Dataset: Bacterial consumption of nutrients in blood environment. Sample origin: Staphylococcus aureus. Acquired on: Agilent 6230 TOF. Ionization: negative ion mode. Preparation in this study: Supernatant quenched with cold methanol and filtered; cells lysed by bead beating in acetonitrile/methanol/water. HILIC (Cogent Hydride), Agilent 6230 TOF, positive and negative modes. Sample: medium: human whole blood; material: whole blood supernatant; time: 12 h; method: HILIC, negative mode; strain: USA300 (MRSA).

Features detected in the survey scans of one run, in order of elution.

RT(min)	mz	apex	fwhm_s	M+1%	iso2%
7.97	568.830	3.2e4	91	-	-
7.97	584.804	1.9e4	57	-	-
7.97	890.729	7.7e3	55	-	-
7.97	296.881	6.2e3	56	-	-
7.97	1176.636	5.9e3	51	-	-
7.98	1021.627	1.1e4	10	-	-
8.00	925.744	6.4e3	114	-	-
8.00	1110.671	6.1e3	96	-	-
8.02	856.754	2.0e4	93	-	-
8.02	804.741	2.0e4	60	-	-
8.02	1024.681	1.0e4	72	62	-
8.02	570.832	1.0e4	106	-	-
8.02	822.745	8.6e3	40	-	-
8.02	1144.675	8.0e3	98	-	-
8.02	752.731	7.8e3	44	-	-
8.02	670.796	7.7e3	21	-	-
8.02	778.746	6.2e3	109	-	-
8.03	738.779	8.8e3	22	-	-
8.03	874.738	8.4e3	32	-	-
8.03	350.894	7.7e3	89	-	-
8.03	434.855	6.6e3	50	-	-
8.03	1042.683	6.6e3	49	76	-
8.05	956.692	1.2e4	43	-	-
8.05	820.718	1.0e4	47	-	-
8.05	898.739	7.7e3	118	62	-
8.05	941.706	6.4e3	34	-	-
8.07	516.817	1.3e4	44	-	-
8.07	805.746	6.6e3	54	-	-
8.08	872.729	1.9e4	64	-	-
8.08	1008.703	1.2e4	73	49	-
8.08	722.788	1.1e4	52	-	-
8.08	806.754	9.4e3	24	-	-
8.08	600.781	7.8e3	50	-	-
8.08	1160.654	6.4e3	70	-	-
8.10	500.843	2.9e4	71	15	-
8.10	720.779	2.7e4	71	28	-
8.10	586.807	7.7e3	52	-	-
8.12	736.754	1.6e4	58	-	-
8.12	448.830	7.9e3	45	-	-
8.12	1026.699	7.7e3	75	-	-
8.13	704.805	3.2e4	115	-	-
8.13	788.767	2.6e4	83	-	-
8.13	130.957	1.5e4	94	-	-
8.13	418.882	9.3e3	107	-	-
8.13	1076.689	8.7e3	80	-	-
8.13	1092.667	8.0e3	71	-	-
8.13	1040.662	6.3e3	49	-	-
8.13	653.800	6.0e3	77	-	-
8.15	932.720	5.9e3	49	-	-
8.17	212.920	1.7e4	51	-	-
8.17	182.987	7.2e3	34	-	-
8.17	796.745	6.3e3	41	68	-
8.18	668.767	1.2e4	54	-	-
8.18	654.802	1.0e4	44	-	-
8.18	958.714	7.3e3	70	-	-
8.18	873.734	6.6e3	72	-	-
8.18	914.715	6.1e3	72	-	-
8.20	864.729	6.7e3	54	-	-
8.25	181.980	6.9e3	14	-	-
8.25	1161.656	6.2e3	72	-	-
8.27	111.866	7.5e3	11	-	-
8.27	846.729	6.3e3	70	-	-
8.28	1037.999	7.6e3	36	-	-
8.33	858.761	7.9e3	120	-	-
8.35	806.765	8.5e3	34	-	-
8.37	942.719	7.4e3	49	-	-
8.37	1119.706	6.4e3	173	-	-
8.38	638.820	9.9e3	69	-	-
8.38	218.935	9.9e3	45	-	-
8.38	780.771	8.0e3	90	-	-
8.38	111.857	7.6e3	7	-	-
8.38	764.783	6.0e3	12	-	-
8.40	266.935	6.3e3	5	-	-
8.42	940.676	1.5e4	9	-	-
8.42	738.782	8.8e3	72	-	-
8.42	764.792	6.4e3	6	49	-
8.42	90.127	6.0e3	16	-	-
8.43	705.810	7.7e3	131	-	-
8.47	941.658	9.8e3	16	-	-
8.47	486.869	8.7e3	151	-	-
8.47	874.753	7.5e3	65	-	-
8.48	706.808	9.8e3	84	-	-
8.48	848.754	7.1e3	81	-	-
8.48	145.974	6.4e3	20	-	-
8.50	939.635	2.0e4	34	-	-
8.50	670.802	6.7e3	48	68	-
8.52	654.813	7.5e3	18	-	-
8.53	636.818	3.4e4	115	-	-
8.53	774.795	8.9e3	123	-	-
8.53	764.791	8.1e3	59	-	-
8.55	170.943	6.7e3	22	-	-
8.57	218.933	1.3e4	34	-	-
8.58	772.793	2.7e4	123	29	-
8.58	1060.713	8.9e3	121	-	-
8.58	643.414	8.7e3	284	-	-
8.58	830.752	7.6e3	131	-	-
8.62	1021.628	1.2e4	30	-	-
8.65	334.921	7.2e3	78	-	-
8.68	942.725	6.2e3	9	-	-
8.70	1102.694	6.2e3	86	-	-
8.75	916.744	5.9e3	42	71	-
8.76	212.919	1.0e4	41	-	-
8.76	842.781	6.8e3	121	-	-
8.76	333.930	5.9e3	24	-	-
8.78	553.864	6.0e3	147	-	-
8.81	1052.713	6.0e3	47	-	-
8.85	339.220	6.1e3	6	-	-
8.86	841.783	7.2e3	131	-	-
8.88	1022.712	8.3e3	22	-	-
8.88	622.846	8.0e3	152	-	-
8.90	806.774	6.8e3	31	-	-
8.91	882.762	8.0e3	137	-	-
8.91	747.491	7.3e3	219	-	-
8.91	942.736	6.9e3	55	-	-
8.91	549.079	6.1e3	97	-	-
8.93	696.808	7.5e3	67	-	-
8.93	757.821	6.2e3	72	-	-
8.96	646.853	9.6e3	56	-	-
8.98	621.849	7.9e3	83	-	-
8.98	1044.734	7.3e3	59	-	-
9.00	832.774	7.0e3	73	-	-
9.01	452.921	2.5e4	56	-	-
9.01	1021.633	1.0e4	20	-	-
9.01	960.772	7.8e3	44	-	-
9.03	730.814	1.2e4	76	-	-
9.03	798.800	9.4e3	72	-	-
9.03	714.839	8.4e3	56	-	-
9.03	866.785	7.2e3	63	-	-
9.08	814.776	1.0e4	132	-	-
9.08	722.810	7.1e3	14	-	-
9.08	638.829	7.1e3	29	-	-
9.08	1035.727	6.4e3	7	-	-
9.10	740.843	1.5e4	58	-	-
9.10	892.790	1.0e4	61	-	-
9.10	266.932	8.0e3	42	-	-
9.10	696.801	6.3e3	22	-	-
9.11	940.681	6.1e3	9	-	-
9.13	306.918	7.5e3	58	-	-
9.13	204.087	6.4e3	12	-	-
9.13	143.981	5.9e3	31	-	-
9.15	470.897	6.9e3	71	-	-
9.15	748.807	6.3e3	38	-	-
9.16	111.865	8.0e3	10	-	-
9.20	746.790	1.2e4	117	-	-
9.20	469.901	6.6e3	18	-	-
9.20	680.812	6.0e3	37	-	-
9.21	588.896	1.6e4	46	-	-
9.21	662.828	1.1e4	82	36	-
9.21	526.856	8.6e3	61	-	-
9.21	578.869	6.8e3	58	-	-
9.23	814.473	1.9e4	141	-	-
9.23	808.829	9.2e3	60	-	-
9.25	218.934	2.3e4	45	-	-
9.25	594.842	1.0e4	55	-	-
9.25	374.907	7.4e3	31	-	-
9.25	792.853	7.1e3	70	-	-
9.25	940.698	7.1e3	15	-	-
9.26	678.803	1.1e4	145	-	-
9.28	706.809	7.8e3	55	-	-
9.30	813.469	3.3e4	143	-	-
9.31	762.766	1.0e4	150	-	-
9.31	458.868	8.6e3	83	-	-
9.31	815.476	6.9e3	134	-	-
9.33	111.866	8.4e3	11	-	-
9.35	216.933	2.9e4	56	-	-
9.35	442.895	6.2e3	10	-	-
9.36	181.979	1.5e4	13	-	-
9.38	251.095	7.0e3	31	-	-
9.40	1021.636	1.0e4	4	-	-
9.43	136.990	1.7e4	52	-	-
9.43	340.073	6.0e3	10	-	-
9.45	145.974	1.2e4	38	-	-
9.45	143.983	8.1e3	19	-	-
9.45	90.129	8.1e3	7	-	-
9.46	301.074	1.1e4	11	-	-
9.46	204.088	6.8e3	15	-	-
9.46	498.914	6.4e3	251	-	-
9.50	253.093	1.6e4	23	-	-
9.50	198.009	1.3e4	65	-	-
9.50	223.076	1.2e4	10	-	-
9.50	768.852	9.5e3	12	-	-
9.50	202.967	9.1e3	19	-	-
9.50	196.023	6.2e3	22	-	-
9.50	220.953	6.1e3	9	-	-
9.51	366.138	2.8e4	35	26	-
9.51	260.998	2.4e4	13	-	-
9.51	298.151	1.6e4	40	-	-
9.51	351.091	1.3e4	23	-	-
9.51	480.933	1.2e4	13	-	-
9.51	480.132	1.1e4	13	-	-
9.51	548.921	1.1e4	13	-	-
9.51	396.973	1.0e4	13	-	-
9.51	207.087	9.5e3	28	-	-
9.51	564.895	8.7e3	15	-	-
9.51	716.840	8.4e3	14	-	-
9.51	177.064	6.8e3	25	-	-
9.51	532.947	6.0e3	11	-	-
9.53	269.087	1.8e4	35	-	-
9.53	328.985	1.8e4	11	-	-
9.53	412.946	1.1e4	14	-	-
9.53	332.988	1.1e4	13	-	-
9.53	344.961	1.1e4	15	-	-
9.53	700.867	1.0e4	10	-	-
9.53	464.961	1.0e4	11	-	-
9.53	616.906	9.9e3	11	-	-
9.53	632.881	9.4e3	11	-	-
9.53	784.826	8.9e3	15	-	-
9.53	496.909	8.7e3	15	-	-
9.53	684.891	8.6e3	12	-	-
9.53	852.811	7.8e3	10	-	-
9.53	732.817	7.0e3	15	-	-
9.53	836.831	6.7e3	10	-	-
9.53	270.081	6.6e3	12	-	-
9.53	650.859	6.5e3	59	-	-
9.53	920.797	6.1e3	4	-	-
9.53	800.803	6.0e3	19	-	-
9.55	154.974	1.3e4	273	-	-
9.55	276.974	8.6e3	10	-	-
9.55	1037.999	8.0e3	43	-	-
9.55	250.965	6.4e3	33	-	-
9.55	648.854	6.1e3	15	-	-
9.56	331.002	1.0e4	35	-	-
9.56	402.910	7.2e3	172	-	-
9.56	334.926	7.2e3	28	-	-
9.58	136.994	1.7e4	12	-	-
9.58	213.942	9.0e3	17	-	-
9.60	575.327	1.0e4	117	-	-
9.60	638.819	8.4e3	62	-	-
9.60	736.767	7.3e3	14	-	-
9.61	296.978	7.8e3	32	-	-
9.61	1038.025	7.0e3	11	-	-
9.63	722.796	6.9e3	28	-	-
9.65	654.794	7.3e3	99	-	-
9.65	193.083	7.2e3	47	-	-
9.66	181.978	1.5e4	20	-	-
9.66	1021.617	1.0e4	18	-	-
9.68	722.777	7.0e3	69	-	-
9.70	1017.659	1.5e4	19	68	33
9.70	941.658	6.9e3	27	-	-
9.71	933.590	6.6e3	41	-	-
9.76	949.671	1.8e4	19	74	-
9.76	940.669	1.1e4	20	-	-
9.76	234.101	1.0e4	43	-	-
9.76	177.061	7.2e3	16	-	-
9.76	846.729	6.8e3	127	-	-
9.76	124.989	6.7e3	38	-	-
9.76	670.776	6.1e3	16	-	-
9.78	778.741	7.8e3	105	-	-
9.78	862.701	6.6e3	76	-	-
9.80	939.641	1.4e4	25	-	-
9.80	223.075	1.3e4	15	-	-
9.80	105.960	8.3e3	157	-	-
9.80	1024.671	6.0e3	28	-	-
9.81	250.129	8.3e3	31	-	-
9.83	242.020	6.5e3	24	-	-
9.83	628.794	6.2e3	31	-	-
9.85	111.863	9.5e3	8	-	-
9.85	350.897	6.2e3	30	-	-
9.86	449.268	6.9e3	60	-	-
9.90	712.754	6.9e3	81	-	-
9.91	584.805	1.9e4	71	-	-
9.91	794.715	8.7e3	63	-	-
9.91	806.744	6.2e3	110	-	-
9.93	736.754	1.5e4	67	-	-
9.93	668.767	1.3e4	71	32	-
9.93	350.892	7.9e3	16	-	-
9.93	956.690	7.0e3	51	-	-
9.93	644.768	6.5e3	45	-	-
9.93	560.804	6.3e3	101	-	-
9.93	408.854	5.9e3	140	-	-
9.95	176.045	1.4e4	176	-	-
9.95	820.717	9.6e3	69	-	-
9.95	728.730	6.6e3	45	-	-
9.98	364.869	2.0e4	67	-	-
9.98	515.388	8.6e3	75	-	-
9.98	354.842	7.1e3	68	-	-
10.01	312.170	7.1e3	57	-	-
10.01	836.694	6.8e3	55	-	-
10.03	280.907	3.2e4	87	-	-
10.03	600.781	1.1e4	59	-	-
10.05	586.806	7.2e3	71	-	-
10.05	340.231	7.2e3	36	-	-
10.05	742.709	6.8e3	39	-	-
10.05	226.055	6.7e3	18	-	-
10.05	99.971	5.9e3	6	-	-
10.05	275.018	5.9e3	7	-	-
10.06	270.879	8.5e3	82	-	-
10.08	364.087	2.6e4	28	-	-
10.08	253.033	8.6e3	11	-	-
10.08	226.050	7.5e3	8	-	-
10.08	282.907	6.8e3	48	-	-
10.08	204.092	6.0e3	8	-	-
10.10	212.919	2.2e4	62	-	-
10.10	738.754	7.1e3	62	-	-
10.10	822.719	6.5e3	59	-	-
10.11	574.322	3.3e4	119	-	-
10.13	448.831	1.2e4	57	-	-
10.13	888.701	8.4e3	71	-	-
10.13	434.856	6.9e3	49	-	-
10.13	904.680	6.0e3	67	-	-
10.13	250.963	6.0e3	12	-	-
10.15	432.856	2.3e4	76	-	-
10.15	302.999	1.1e4	96	-	-
10.15	250.116	1.1e4	5	-	-
10.15	296.883	1.0e4	59	-	-
10.15	350.895	7.1e3	47	-	-
10.15	380.846	7.0e3	50	-	-
10.16	403.263	2.9e4	103	34	-
10.16	670.770	6.7e3	51	-	-
10.18	296.099	2.1e4	58	-	-
10.18	263.095	7.2e3	38	-	-
10.20	220.945	1.1e4	12	-	-
10.20	260.909	6.3e3	68	-	-
10.21	237.087	2.9e4	107	-	-
10.21	339.227	2.6e4	88	30	-
10.21	516.818	1.9e4	59	-	-
10.21	138.018	1.8e4	158	-	-
10.21	461.335	1.5e4	90	-	-
10.21	301.068	1.4e4	201	-	-
10.21	752.730	1.0e4	56	-	-
10.21	303.002	9.2e3	23	-	-
10.21	262.909	7.8e3	58	-	-
10.21	518.819	7.3e3	70	-	-
10.21	242.019	7.1e3	11	-	-
10.23	194.101	2.4e4	38	-	-
10.23	422.829	8.4e3	70	-	-
10.23	532.794	7.6e3	52	-	-
10.25	112.040	2.9e4	133	-	-
10.25	301.000	2.1e4	65	-	-
10.25	251.099	9.3e3	68	-	-
10.25	726.729	8.1e3	57	-	-
10.25	182.024	7.1e3	12	-	-
10.25	658.744	7.1e3	29	-	-
10.25	275.162	6.1e3	30	-	-
10.25	810.695	6.0e3	57	-	-
10.26	151.050	2.7e4	159	-	-
10.26	710.754	9.3e3	107	-	-
10.26	217.013	6.5e3	25	-	-
10.26	188.968	6.2e3	68	-	-
10.26	340.866	6.0e3	66	-	-
10.28	240.087	1.8e4	137	-	-
10.28	1021.622	1.0e4	10	-	-
10.28	574.779	8.1e3	61	-	-
10.28	920.665	6.8e3	57	-	-
10.30	90.131	1.0e4	9	-	-
10.30	144.922	8.0e3	90	-	-
10.31	211.086	1.3e4	41	-	-
10.31	111.858	9.5e3	17	-	-
10.31	226.052	8.4e3	8	-	-
10.31	177.064	8.1e3	63	-	-
10.31	684.746	7.6e3	57	-	-
10.31	434.856	7.5e3	48	-	-
10.31	206.961	7.1e3	46	-	-
10.31	602.783	6.0e3	51	-	-
10.33	145.970	2.4e4	100	-	-
10.33	296.978	9.6e3	51	-	-
10.33	642.766	9.3e3	83	-	-
10.33	796.717	7.3e3	84	-	-
10.36	120.928	7.6e3	94	-	-
10.36	159.063	6.6e3	79	-	-
10.36	172.950	6.4e3	11	-	-
10.38	182.028	8.4e3	11	-	-
10.38	312.171	8.1e3	27	-	-
10.38	211.970	7.2e3	54	-	-
10.38	658.741	7.1e3	16	-	-
10.38	275.164	6.6e3	16	-	-
10.38	174.958	6.1e3	22	-	-
10.40	649.512	2.1e4	129	45	-
10.40	492.815	6.5e3	105	-	-
10.41	279.077	2.2e4	26	-	-
10.41	1022.579	8.9e3	8	-	-
10.41	242.022	7.8e3	78	-	-
10.41	66.000	7.5e3	78	-	-
10.43	220.947	1.3e4	48	-	-
10.43	338.867	9.9e3	106	-	-
10.43	490.817	9.4e3	102	-	-
10.45	118.930	1.8e4	89	-	-
10.45	310.115	1.5e4	21	-	-
10.45	1038.005	7.9e3	7	-	-
10.45	127.987	7.8e3	107	-	-
10.45	506.791	7.5e3	41	-	-
10.46	331.081	1.4e4	43	-	-
10.46	226.051	9.0e3	26	-	-
10.48	264.109	1.1e4	18	-	-
10.50	378.102	3.3e4	17	-	-
10.50	214.953	6.4e3	6	-	-
10.50	576.778	6.1e3	71	-	-
10.50	282.910	6.0e3	39	-	-
10.51	326.186	6.4e3	62	-	-
10.51	217.937	6.0e3	12	-	-
10.53	563.151	1.8e4	12	35	-
10.53	99.974	6.2e3	6	-	-
10.55	495.302	1.4e4	117	-	-
10.55	174.955	6.7e3	9	-	-
10.55	252.060	6.5e3	6	-	-
10.58	90.134	1.2e4	7	-	-
10.60	186.917	1.3e4	131	-	-
10.60	406.855	1.1e4	117	-	-
10.60	558.804	9.9e3	110	-	-
10.60	497.304	6.9e3	60	-	-
